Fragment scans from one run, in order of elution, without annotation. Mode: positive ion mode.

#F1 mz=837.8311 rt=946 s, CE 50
682.484 100
604.648 71

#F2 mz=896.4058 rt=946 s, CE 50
767.441 100
567.221 73

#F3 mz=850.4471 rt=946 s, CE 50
767.449 100
753.765 67

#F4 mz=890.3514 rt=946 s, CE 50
866.509 52
820.477 48
768.444 39
767.438 98
749.445 34
655.364 30
654.359 100
553.312 41
497.218 32
467.190 35

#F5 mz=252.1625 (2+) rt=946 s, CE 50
375.226 15
228.170 14
169.098 11
133.615 8
129.103 14
123.044 7
117.102 32
100.076 30
84.081 100
60.081 9

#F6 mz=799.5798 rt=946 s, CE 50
797.652 90
742.382 81
699.870 87
654.364 100
546.258 94

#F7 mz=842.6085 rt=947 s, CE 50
805.112 65
767.452 100
654.357 79

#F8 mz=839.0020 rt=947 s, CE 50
443.487 13
129.103 29
120.081 35
110.071 100

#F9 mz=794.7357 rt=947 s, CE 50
535.827 42
141.550 38
126.312 40
110.072 100

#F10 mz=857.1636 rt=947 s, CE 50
835.517 62
726.430 100

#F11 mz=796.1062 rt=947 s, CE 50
446.813 95
400.681 100

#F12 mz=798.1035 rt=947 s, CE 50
795.158 85
768.417 58
767.451 100
457.755 60

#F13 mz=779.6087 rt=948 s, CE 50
5416.827 96
3160.796 100
1263.717 76
980.373 73

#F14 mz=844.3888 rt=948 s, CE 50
829.477 87
768.449 95
767.437 100
637.308 92
551.868 85
497.217 84

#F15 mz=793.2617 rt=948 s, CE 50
448.734 57
132.839 53
110.072 69
84.081 100

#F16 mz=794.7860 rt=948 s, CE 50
463.105 45
351.769 52
129.162 44
110.071 100
84.081 62

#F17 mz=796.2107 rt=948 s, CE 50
767.438 100
538.230 92
452.991 83

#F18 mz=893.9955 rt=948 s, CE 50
767.449 100
761.442 44
706.510 40
654.358 42

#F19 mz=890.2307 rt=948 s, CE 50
866.516 37
820.481 31
772.930 29
772.423 36
768.444 42
767.443 96
654.358 100
553.307 41
524.248 35
467.190 33

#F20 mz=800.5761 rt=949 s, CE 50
4244.748 100
1013.619 94
947.466 91
923.400 82

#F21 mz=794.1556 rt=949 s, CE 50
568.583 71
454.185 67
139.996 54
110.071 100
91.863 60
84.081 99

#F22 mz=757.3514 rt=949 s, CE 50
720.391 45
693.378 37
655.358 39
654.359 100
566.318 33
553.313 31
546.258 38
538.224 37
499.261 35
467.187 38

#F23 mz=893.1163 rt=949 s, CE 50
889.153 41
820.480 74
773.423 42
772.441 40
767.445 100
654.359 70
636.835 42
569.299 38
554.289 43
553.310 43

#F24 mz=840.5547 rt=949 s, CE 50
820.486 33
772.929 33
767.441 100
749.453 35
708.376 31
656.372 31
654.359 72
553.306 38
524.241 39
400.160 32

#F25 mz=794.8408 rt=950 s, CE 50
633.995 66
320.093 69
118.929 63
113.004 73
110.071 100
84.081 92

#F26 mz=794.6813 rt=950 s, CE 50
771.398 69
535.720 74
330.156 62
284.184 55
180.164 58
110.071 74
86.096 65
84.081 100

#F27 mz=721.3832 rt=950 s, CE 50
721.391 100
654.363 87
541.669 51

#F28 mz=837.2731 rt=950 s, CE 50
228.423 28
129.102 24
120.081 24
110.071 100

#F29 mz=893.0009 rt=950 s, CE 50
893.003 79
822.439 55
768.440 53
767.444 100
749.440 64
654.357 94
556.289 49
553.313 59
546.264 61
481.227 53

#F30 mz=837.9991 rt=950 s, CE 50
676.948 39
401.454 31
212.055 34
170.125 33
170.104 38
145.184 38
120.081 33
110.071 100
93.981 35

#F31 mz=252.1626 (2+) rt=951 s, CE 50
375.225 20
328.546 8
252.163 19
169.096 8
130.086 7
117.102 33
100.076 27
85.065 8
84.081 100
58.065 8

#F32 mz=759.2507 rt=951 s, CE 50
475.775 100

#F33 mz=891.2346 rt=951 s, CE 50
820.487 44
772.427 33
768.442 38
767.439 100
749.443 43
655.360 38
654.357 99
637.332 33
553.309 44
467.189 35

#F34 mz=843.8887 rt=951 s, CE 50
768.433 47
767.433 71
655.366 46
654.355 100
637.335 57
623.329 45

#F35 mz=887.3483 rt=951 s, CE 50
764.086 100
488.546 91

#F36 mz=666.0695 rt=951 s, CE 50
641.403 88
559.639 85
317.014 92
183.123 100
110.977 87
108.906 77

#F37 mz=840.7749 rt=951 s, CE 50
820.485 30
791.412 30
768.444 42
767.446 100
749.439 43
655.361 33
654.354 100
637.334 41
553.312 38
524.246 28

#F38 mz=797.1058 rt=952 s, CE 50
768.445 33
767.440 88
750.433 25
655.362 30
654.355 100
637.325 36
621.344 29
553.315 37
538.224 26
524.250 32

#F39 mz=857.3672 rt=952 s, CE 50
536.008 100

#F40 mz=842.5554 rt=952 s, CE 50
838.496 100
768.447 80
767.441 91
654.353 84

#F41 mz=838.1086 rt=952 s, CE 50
434.750 24
335.283 26
216.183 32
129.103 39
120.081 26
110.071 100
94.858 22

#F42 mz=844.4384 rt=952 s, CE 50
841.510 50
840.991 61
767.436 100
654.366 51
497.212 56

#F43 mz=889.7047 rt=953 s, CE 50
851.471 66
731.305 61
654.358 100
524.243 63

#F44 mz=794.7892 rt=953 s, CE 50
110.072 100
100.796 27
92.058 28
86.605 27
84.101 29

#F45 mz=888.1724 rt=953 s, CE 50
591.545 100
566.359 76

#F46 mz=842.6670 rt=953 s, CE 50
767.439 80
654.359 84
637.340 65
553.310 100
484.510 44
457.355 46

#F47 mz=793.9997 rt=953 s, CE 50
725.577 54
555.439 50
240.820 49
146.929 53
110.071 100

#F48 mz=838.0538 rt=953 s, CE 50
823.981 32
368.022 26
252.950 27
166.182 28
110.071 100

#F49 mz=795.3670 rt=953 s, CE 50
533.428 46
256.009 39
120.082 54
110.071 100
89.947 53

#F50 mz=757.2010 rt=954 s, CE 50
750.419 28
749.438 30
706.409 34
693.385 43
655.364 31
654.357 100
637.333 23
621.356 22
553.313 23
467.185 36

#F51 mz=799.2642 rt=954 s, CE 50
797.070 85
767.456 100
717.027 71
692.889 66
654.357 87
466.280 68

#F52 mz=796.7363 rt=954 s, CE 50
772.439 49
767.442 100
749.437 42
654.355 98
637.338 31
636.848 35
553.313 38
538.227 35
524.247 33
441.191 28

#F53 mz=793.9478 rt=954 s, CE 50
228.434 58
195.336 39
164.136 49
110.072 100

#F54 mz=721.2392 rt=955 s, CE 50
4052.140 100
1986.341 74
795.408 89

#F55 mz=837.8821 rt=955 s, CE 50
411.810 35
347.749 27
145.865 28
129.103 38
110.071 100
108.129 29

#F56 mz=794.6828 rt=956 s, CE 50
786.520 85
648.357 76
631.130 77
626.506 79
625.300 95
623.580 86
577.205 71
551.766 67
424.876 75
408.761 100

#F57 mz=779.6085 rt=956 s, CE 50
745.403 89
673.804 95
640.573 99
618.184 88
602.474 100
565.308 89
560.692 87
552.338 88
531.483 93
489.724 90

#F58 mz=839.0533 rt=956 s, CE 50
129.102 45
120.081 70
110.071 100
93.045 25

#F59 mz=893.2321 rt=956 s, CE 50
885.937 45
809.469 36
773.906 39
767.435 41
654.360 100
640.618 37
553.309 37
538.218 30
484.286 42

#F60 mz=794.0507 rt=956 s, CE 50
373.292 51
367.641 49
110.071 100
94.799 52
94.315 56
84.290 53

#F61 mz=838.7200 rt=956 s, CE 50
589.741 94
461.377 100

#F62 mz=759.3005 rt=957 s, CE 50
654.361 100
653.664 89
562.673 86
493.247 84

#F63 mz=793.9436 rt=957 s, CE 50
285.697 71
277.931 84
129.101 81
94.111 100
91.036 75

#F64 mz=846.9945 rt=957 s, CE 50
767.445 85
654.363 100
518.267 72

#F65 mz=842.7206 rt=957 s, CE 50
840.102 100
655.353 75
654.362 100

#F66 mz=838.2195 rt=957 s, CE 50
724.457 39
258.516 37
228.421 43
121.213 34
110.071 100
106.494 36

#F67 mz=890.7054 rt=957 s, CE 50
866.500 41
820.484 31
772.427 30
768.450 34
767.440 100
749.436 36
655.363 29
654.358 94
553.307 47
400.163 29

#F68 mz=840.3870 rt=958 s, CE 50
825.279 82
767.445 87
654.356 100
577.323 73
553.310 65
467.184 88

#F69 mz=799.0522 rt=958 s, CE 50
795.366 80
780.467 50
767.447 54
724.397 66
654.360 100
621.346 56
576.443 65
441.196 53

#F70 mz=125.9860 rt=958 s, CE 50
96.816 82
81.844 88
81.388 100
72.117 87

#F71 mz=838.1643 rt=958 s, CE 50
497.824 32
274.632 44
217.849 33
193.403 37
155.585 32
110.071 100
98.641 31

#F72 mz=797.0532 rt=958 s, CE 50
772.930 41
768.440 45
767.443 100
749.442 32
655.359 29
654.357 90
637.332 45
553.311 50
524.247 28
467.189 31

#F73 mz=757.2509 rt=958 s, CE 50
754.960 32
746.265 42
655.360 34
654.356 100
636.850 32
607.349 35
553.305 43
538.226 35
484.292 33
467.190 48

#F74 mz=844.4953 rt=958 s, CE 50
839.504 77
820.498 67
767.441 99
654.360 100
552.524 68
443.472 64
427.741 65

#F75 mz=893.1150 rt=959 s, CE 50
889.831 58
866.476 56
852.422 54
768.440 58
767.455 100
751.786 68
655.351 66
654.358 54
636.857 46
554.295 58

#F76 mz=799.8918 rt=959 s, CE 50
654.359 100
553.311 94
500.007 88

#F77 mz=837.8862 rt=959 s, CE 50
294.128 27
129.103 32
120.081 29
112.871 28
110.071 100

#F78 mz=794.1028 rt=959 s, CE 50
557.062 89
435.673 100
435.393 90

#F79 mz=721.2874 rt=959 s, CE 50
654.365 98
571.520 100

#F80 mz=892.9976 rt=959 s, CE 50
768.444 41
767.442 100
707.872 37
654.357 82

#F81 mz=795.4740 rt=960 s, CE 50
479.219 100

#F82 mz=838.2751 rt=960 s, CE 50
443.977 32
378.336 32
323.676 32
278.163 29
129.102 48
120.081 34
110.072 100

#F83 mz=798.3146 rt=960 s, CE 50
663.615 100
469.242 87

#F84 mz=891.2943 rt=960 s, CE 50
866.510 57
813.428 37
772.424 39
768.445 62
767.441 100
749.447 42
655.357 40
654.352 91
637.335 40
553.310 43

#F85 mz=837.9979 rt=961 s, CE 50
195.213 29
110.071 100
109.480 25
102.422 28
90.283 28

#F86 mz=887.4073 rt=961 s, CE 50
761.767 32
388.328 27
263.035 27
218.956 30
198.891 26
149.844 27
120.080 52
110.072 100

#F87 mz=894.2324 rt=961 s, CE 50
862.013 85
767.443 81
654.363 100
422.213 71

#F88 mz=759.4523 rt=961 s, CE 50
654.353 100

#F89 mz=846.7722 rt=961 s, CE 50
818.773 99
664.346 95
657.706 98
654.361 100

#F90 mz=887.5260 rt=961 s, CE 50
148.167 24
129.103 32
120.081 42
110.071 100

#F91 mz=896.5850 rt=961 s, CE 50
866.480 75
808.912 60
767.448 72
654.358 100

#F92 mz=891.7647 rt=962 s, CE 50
866.492 64
767.449 100
654.358 100
637.326 56
582.667 49
524.250 71
500.261 47

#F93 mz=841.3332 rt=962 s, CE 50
772.929 32
772.426 33
768.448 46
767.437 81
693.384 30
655.360 39
654.357 100
637.331 36
553.312 56
467.189 39

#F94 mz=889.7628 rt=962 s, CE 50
866.503 68
767.448 100
654.361 84
553.310 49

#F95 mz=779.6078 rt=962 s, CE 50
510.227 100
430.450 97

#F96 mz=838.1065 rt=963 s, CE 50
586.575 42
516.197 35
383.880 37
223.033 41
120.081 69
110.071 100
100.016 36

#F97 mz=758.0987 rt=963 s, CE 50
406.999 100

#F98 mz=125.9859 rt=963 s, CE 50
108.044 86
84.960 100
75.899 58
54.057 72

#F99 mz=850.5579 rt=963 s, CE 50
767.435 100
583.311 87
466.709 94

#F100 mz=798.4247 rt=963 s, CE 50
1143.232 43
898.351 45
798.416 100

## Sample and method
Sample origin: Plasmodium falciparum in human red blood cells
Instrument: Thermo Orbitrap Exploris 240
Health: infected
Strain: PfD7-GFP
Time: 12 h
Material: red blood cells
Treatment: vehicle (DMSO)
This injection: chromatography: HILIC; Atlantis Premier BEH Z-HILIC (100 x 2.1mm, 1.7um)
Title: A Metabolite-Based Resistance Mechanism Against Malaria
